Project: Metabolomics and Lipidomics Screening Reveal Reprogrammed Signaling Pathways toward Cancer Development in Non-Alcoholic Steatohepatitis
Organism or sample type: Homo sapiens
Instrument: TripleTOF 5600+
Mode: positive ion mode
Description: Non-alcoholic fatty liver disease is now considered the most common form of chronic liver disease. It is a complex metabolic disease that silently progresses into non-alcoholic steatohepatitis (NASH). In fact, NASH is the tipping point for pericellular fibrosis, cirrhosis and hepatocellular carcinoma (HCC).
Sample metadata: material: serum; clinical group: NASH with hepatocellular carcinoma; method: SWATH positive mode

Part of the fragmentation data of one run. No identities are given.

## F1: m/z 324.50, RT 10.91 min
strong (>30%): 215.1160
medium (5-30%): 187.1218 216.1191 269.1276 301.1205 301.1518 310.2008 315.1315 316.1335
weak (<5%): 255.1129

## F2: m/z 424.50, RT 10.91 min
strong (>30%): 207.0325 215.1244 237.1461 299.1375 406.2003 412.2822 418.1464 419.1529 420.1474 421.1614

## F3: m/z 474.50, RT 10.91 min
strong (>30%): 221.0845 341.0169 345.1435 358.1892 429.0877 445.1176 447.1197 460.2476 461.2413 470.2331

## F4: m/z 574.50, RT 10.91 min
strong (>30%): 343.1674 344.1684
medium (5-30%): 466.2290 467.2472 554.2493 555.2599 560.2557 562.3274 563.3068 567.3001

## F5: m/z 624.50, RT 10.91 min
strong (>30%): 355.0690 610.1856 611.1840 612.1815 619.2416 620.2375
medium (5-30%): 607.3056 609.2759 613.3339 621.2483

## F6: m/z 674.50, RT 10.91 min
strong (>30%): 649.2545 664.3229 665.3357 671.2925
medium (5-30%): 650.2643 651.3496 653.3014 655.3016 656.3311 669.2861

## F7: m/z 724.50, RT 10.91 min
strong (>30%): 608.1299 609.1324 626.1464 687.1965 709.3395 713.3478 719.2345 720.3633 720.4252 721.4131

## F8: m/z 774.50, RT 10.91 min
strong (>30%): 757.3561 758.2090 759.2151 763.3715 764.1002 765.3668 766.1369 770.3569 771.3829 772.3626

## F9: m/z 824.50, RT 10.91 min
strong (>30%): 802.1878 803.3204 804.4498 805.4440 808.3544 809.2848 817.4160 819.1454 819.4041 820.4162

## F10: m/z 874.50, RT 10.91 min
strong (>30%): 852.5250 853.3953 856.3154 856.5494 858.3530 860.3417 861.4521 865.3804 867.4648 868.3531

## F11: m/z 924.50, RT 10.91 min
strong (>30%): 905.5345 906.5021 907.4907 908.3928 909.2220 911.3278 914.5115 919.4705 922.0383 922.4978

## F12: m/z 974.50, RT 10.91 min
strong (>30%): 950.4892 951.3380 951.4661 952.5143 954.1768 958.4856 964.8225 965.5234 969.5530 972.5878

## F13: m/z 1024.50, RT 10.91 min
strong (>30%): 1000.5916 1005.4935 1007.5133 1008.4490 1016.6251 1017.6273 1021.1918 1021.5899 1022.5603 1022.9352

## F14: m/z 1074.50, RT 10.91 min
strong (>30%): 1051.8168 1052.5775 1053.5750 1054.4307 1058.6476 1060.6445 1061.6322 1065.6469 1068.2405 1071.2520

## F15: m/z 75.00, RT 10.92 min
strong (>30%): 59.0497
medium (5-30%): 53.0027 53.0377 56.0480 58.0650 60.0459 60.0784 61.0329 69.0417 70.0661

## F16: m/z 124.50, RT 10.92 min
strong (>30%): 58.0656 59.0485 73.0641 118.0860
medium (5-30%): 56.0493 65.0382 70.0647 77.0383 108.0805 121.0285

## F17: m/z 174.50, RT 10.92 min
strong (>30%): 70.0644 77.0389 84.9584 103.0491 105.0687 107.0491 120.0795 149.0200 161.0988 162.1108

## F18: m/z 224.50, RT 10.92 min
strong (>30%): 125.0125 149.0201 203.0607 205.1572
medium (5-30%): 129.0679 145.0988 159.0627 185.1182 204.0625 220.1824

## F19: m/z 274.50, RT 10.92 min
strong (>30%): 149.0230
medium (5-30%): 150.0254 193.0851 239.1157 251.1286 269.1232
weak (<5%): 166.0856 205.0874 253.1473 271.1442

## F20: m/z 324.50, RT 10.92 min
strong (>30%): 215.1170
medium (5-30%): 187.1203 216.1188 255.1111 269.1272 283.1056 301.1178 301.1487 310.2019 315.1334

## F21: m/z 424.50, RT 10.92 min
strong (>30%): 149.0228 181.0856 207.0305 215.1234 237.1464 299.1331 401.1729 409.1781 418.1383 419.1561

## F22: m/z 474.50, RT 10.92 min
strong (>30%): 341.0175 345.1430 429.0879 445.1204 446.1233 460.2455 462.2601 470.2284
medium (5-30%): 461.2431 463.2688

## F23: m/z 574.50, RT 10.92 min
strong (>30%): 343.1659
medium (5-30%): 344.1684 466.2350 467.2401 554.2593 555.2600 561.2424 562.3449 565.2651 566.1747

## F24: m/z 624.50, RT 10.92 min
strong (>30%): 355.0706 610.1838 619.2405 620.2388
medium (5-30%): 611.1886 612.1852 613.1871 613.3132 621.2401 621.3137

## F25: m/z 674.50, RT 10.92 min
strong (>30%): 649.2472 650.2497 664.3289 665.3338 669.3215
medium (5-30%): 651.2661 655.3300 657.2264 663.2774 671.3034

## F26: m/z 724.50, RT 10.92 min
strong (>30%): 421.0430 608.1256 609.1241 610.1297 625.1287 671.2266 687.2148 703.2461 719.2252 720.3702

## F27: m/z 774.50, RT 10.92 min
strong (>30%): 755.3068 757.4001 758.2219 764.1068 764.3515 766.1287 767.1282 768.3829 771.3722 772.3850

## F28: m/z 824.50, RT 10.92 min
strong (>30%): 801.3963 802.3829 804.4324 813.1824 813.3738 814.3408 817.4310 819.3515 820.4967 822.7798

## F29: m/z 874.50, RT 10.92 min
strong (>30%): 852.2966 855.3580 859.4023 861.4586 863.4450 866.4344 867.3645 868.5125 871.3952 872.3446

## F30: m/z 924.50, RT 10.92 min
strong (>30%): 901.5446 904.3507 904.5207 905.4637 906.4724 909.2413 917.4131 918.1575 919.3760 922.4883

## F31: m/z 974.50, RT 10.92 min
strong (>30%): 951.3841 951.5160 960.4397 965.3512 965.5381 966.3878 967.4908 971.5386 972.6194 974.5059

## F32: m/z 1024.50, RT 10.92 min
strong (>30%): 1002.5938 1007.5186 1009.6006 1010.5434 1011.4285 1014.1683 1015.8204 1016.6257 1017.5905 1021.5837

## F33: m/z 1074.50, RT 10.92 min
strong (>30%): 1053.5820 1054.5902 1055.1079 1056.0164 1058.4602 1059.3730 1060.6293 1061.6299 1065.6504 1066.6180

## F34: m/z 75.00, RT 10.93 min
strong (>30%): 59.0480
medium (5-30%): 53.0011 53.0376 56.0512 61.0332 69.0440 70.0646
weak (<5%): 51.0213 60.0782 72.0423

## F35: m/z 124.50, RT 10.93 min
strong (>30%): 58.0655 59.0492 70.0652 73.0649 118.0866 121.0306
medium (5-30%): 59.0713 65.0389 108.0824 122.0992

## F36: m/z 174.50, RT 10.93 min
strong (>30%): 84.9585 120.0822 135.0422 149.0260 151.1169 159.0753 162.1120 163.0408 170.0997 171.1007

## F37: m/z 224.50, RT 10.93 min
strong (>30%): 125.0136 149.0226 203.0601 205.1549 206.1595 209.1127 220.1841
medium (5-30%): 119.0825 131.0857 165.0526

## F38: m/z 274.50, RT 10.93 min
strong (>30%): 149.0226
medium (5-30%): 121.0292 150.0259 151.0754 193.0860 205.0844
weak (<5%): 166.0867 251.1297 252.1475 255.1173

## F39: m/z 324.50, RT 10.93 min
strong (>30%): 215.1179
medium (5-30%): 187.1210 216.1186 255.1129 269.1308 283.1076 301.1299 310.2043 313.1531 315.1345

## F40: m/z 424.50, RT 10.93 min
strong (>30%): 215.1291 237.1484 299.1400 331.1188 341.0237 403.1860 409.1955 415.1827 418.1377 421.1478

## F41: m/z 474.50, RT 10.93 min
strong (>30%): 341.0168 345.1428 358.1894 429.0905 445.1185 446.1115 460.2420 461.1683 463.2638 470.2277

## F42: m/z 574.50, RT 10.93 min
strong (>30%): 343.1641
medium (5-30%): 344.1669 464.2130 465.2158 466.2353 467.2325 554.2507 555.2611 565.2552 570.2632

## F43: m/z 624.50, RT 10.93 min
strong (>30%): 355.0699 610.1853 619.2386
medium (5-30%): 607.3139 611.1912 612.1826 613.1766 613.3060 620.2399 621.2440

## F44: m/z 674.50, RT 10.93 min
strong (>30%): 649.2490 650.2505 664.3344 669.3202
medium (5-30%): 429.0926 651.2697 655.3197 662.3250 666.3014 671.2580

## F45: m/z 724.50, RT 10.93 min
strong (>30%): 687.2054 719.2371 720.2380
medium (5-30%): 608.1397 625.1328 688.2137 703.2597 704.2864 720.4235 721.2452

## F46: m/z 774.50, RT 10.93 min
strong (>30%): 743.3592 757.2280 758.2411 759.2299 759.4064 761.2249 766.1041 767.3117 770.3749 771.3870

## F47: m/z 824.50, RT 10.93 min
strong (>30%): 801.3856 803.4492 804.4707 810.4560 812.3339 813.3957 817.4068 818.4266 822.2603 822.4474

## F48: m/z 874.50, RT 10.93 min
strong (>30%): 577.5097 579.5367 851.4241 856.5142 861.4785 862.4677 862.9232 866.4114 867.5092 868.5219

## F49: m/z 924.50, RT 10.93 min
strong (>30%): 901.3566 904.5599 905.4698 907.4372 912.5342 913.5562 919.5160 920.7554 921.3848 922.5794

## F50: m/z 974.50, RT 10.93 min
strong (>30%): 950.5096 951.4831 956.4978 958.9539 959.4750 961.5861 965.5159 971.3773 971.5822 972.6179

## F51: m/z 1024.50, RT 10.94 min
strong (>30%): 991.4023 1005.6414 1009.5576 1016.3916 1016.6182 1017.5220 1017.6592 1019.4884 1020.1249 1022.3769

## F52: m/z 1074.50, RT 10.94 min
strong (>30%): 1052.1562 1053.5585 1054.5850 1056.4115 1059.0377 1060.6493 1061.6453 1065.4167 1065.6053 1066.6213

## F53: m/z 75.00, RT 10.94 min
strong (>30%): 59.0505
medium (5-30%): 53.0012 53.0369 60.0575 60.0820 61.0265 61.0385 69.0435 72.0812
weak (<5%): 58.0667

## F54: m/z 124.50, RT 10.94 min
strong (>30%): 58.0650 59.0480 118.0852
medium (5-30%): 65.0380 70.0639 72.0787 73.0648 91.0531 121.0286 122.0956

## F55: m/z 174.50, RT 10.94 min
strong (>30%): 77.0384 93.0681 105.0697 120.0807 130.0766 149.0269 162.1141 165.1234 171.1009 172.0964

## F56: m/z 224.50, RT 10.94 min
strong (>30%): 125.0134 149.0216 203.0620 205.1591
medium (5-30%): 121.0643 159.0618 204.0653 212.1636 219.1804 220.1812

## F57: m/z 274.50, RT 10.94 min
strong (>30%): 149.0222
medium (5-30%): 150.0253 193.0868 205.0846 251.1320
weak (<5%): 121.0280 151.0720 166.0844 251.1905 270.2784

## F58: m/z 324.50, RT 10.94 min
strong (>30%): 215.1171
medium (5-30%): 187.1216 213.1018 216.1183 269.1291 283.1054 301.1510 310.1975 313.1505 315.1327

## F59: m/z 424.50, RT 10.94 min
strong (>30%): 112.8968 181.0853 185.1201 215.1305 287.1043 299.1405 409.2484 417.1519 418.1350 419.1447

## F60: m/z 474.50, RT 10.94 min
strong (>30%): 341.0157 345.1384 358.1842 429.0877 445.1190 446.1129 460.2444 461.1696 470.2242
medium (5-30%): 462.2626
